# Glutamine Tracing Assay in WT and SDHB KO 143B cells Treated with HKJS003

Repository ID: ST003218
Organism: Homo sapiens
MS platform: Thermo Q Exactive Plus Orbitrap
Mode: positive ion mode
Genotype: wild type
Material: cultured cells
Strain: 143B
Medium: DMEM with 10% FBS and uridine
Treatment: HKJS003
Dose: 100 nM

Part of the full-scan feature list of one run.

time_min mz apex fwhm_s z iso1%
11.70 144.102 1.0e6 20 1 7
11.72 161.129 2.2e6 20 1 9
11.89 88.076 4.4e6 13 - -
11.89 90.092 9.6e5 73 - -
12.01 74.097 1.7e7 13 - -
12.01 88.076 4.7e6 4 - -
12.01 123.041 1.4e6 61 - -
12.14 132.102 6.2e5 6 - -
12.23 74.097 1.7e7 17 - -
12.28 114.092 6.6e5 136 - -
12.30 88.076 4.8e6 29 - -
12.33 146.165 1.4e6 37 - -
12.33 139.123 1.3e6 73 - -
12.38 88.076 4.6e6 17 - -
12.38 72.081 9.6e5 86 - -
12.38 129.103 6.0e5 20 1 8
12.40 83.061 5.4e5 200 - -
12.42 147.113 1.9e7 17 1 6
12.42 130.087 1.1e7 19 1 7
12.42 84.081 4.4e6 17 1 6
12.42 191.103 9.7e5 19 1 8
12.50 344.059 1.0e6 13 1 13
12.52 322.077 1.5e6 13 1 12
12.54 137.065 5.3e5 33 - -
12.57 246.181 2.5e6 16 1 12
12.59 118.087 7.1e6 132 - -
12.59 113.108 2.2e6 154 - -
12.59 123.041 1.4e6 17 - -
12.59 139.123 1.3e6 42 - -
12.59 111.092 1.1e6 29 - -
12.64 132.102 5.9e5 61 - -
12.66 74.097 1.8e7 19 - -
12.69 72.081 1.1e6 10 - -
12.71 137.071 1.3e8 27 1 8
12.71 158.154 1.5e6 159 - -
12.71 138.068 9.4e5 14 - -
12.76 175.119 2.5e7 9 - -
12.78 137.077 9.2e5 24 1 8
12.81 137.067 1.0e6 11 - -
12.83 123.041 1.4e6 17 - -
12.86 74.097 1.9e7 13 - -
12.86 88.076 4.8e6 17 - -
12.86 146.165 1.1e6 128 - -
12.86 90.092 1.1e6 30 - -
12.88 175.119 3.5e7 19 1 7
12.90 176.116 5.5e5 23 1 10
12.93 72.081 9.2e5 35 - -
12.95 113.108 2.1e6 19 - -
12.95 197.101 1.0e6 22 1 8
13.00 74.097 1.7e7 7 - -
13.19 88.076 4.9e6 25 - -
13.22 111.092 1.0e6 30 - -
13.31 104.107 7.2e5 6 - -
13.43 74.097 1.6e7 7 - -
13.46 114.092 6.6e5 32 - -
13.70 90.092 1.0e6 41 - -
13.77 74.097 1.6e7 20 - -
13.80 88.076 4.8e6 20 - -
14.09 90.092 1.0e6 25 - -
14.14 74.097 1.3e7 6 - -
14.18 90.092 1.0e6 10 - -
14.31 74.097 1.6e7 9 - -
14.47 74.097 1.6e7 15 - -
14.47 88.076 5.1e6 35 - -
14.64 74.097 1.7e7 15 - -
14.91 111.092 9.5e5 94 - -
14.93 88.076 5.1e6 19 - -
14.98 114.092 6.8e5 100 - -
15.10 158.165 1.1e6 65 1 10
15.10 146.165 7.5e5 55 - -
15.13 74.097 1.6e7 17 - -
15.25 74.097 1.6e7 6 - -
15.25 90.092 1.1e6 74 - -
15.30 88.076 4.9e6 7 - -
15.35 74.097 1.5e7 17 - -
15.52 123.041 1.6e6 199 - -
15.71 74.097 1.7e7 22 1 0
15.76 88.076 5.4e6 7 - -
15.85 104.107 5.8e5 6 - -
15.88 88.076 5.1e6 4 - -
15.93 74.097 1.6e7 15 - -
16.27 74.097 1.6e7 15 - -
16.27 88.076 5.4e6 32 - -
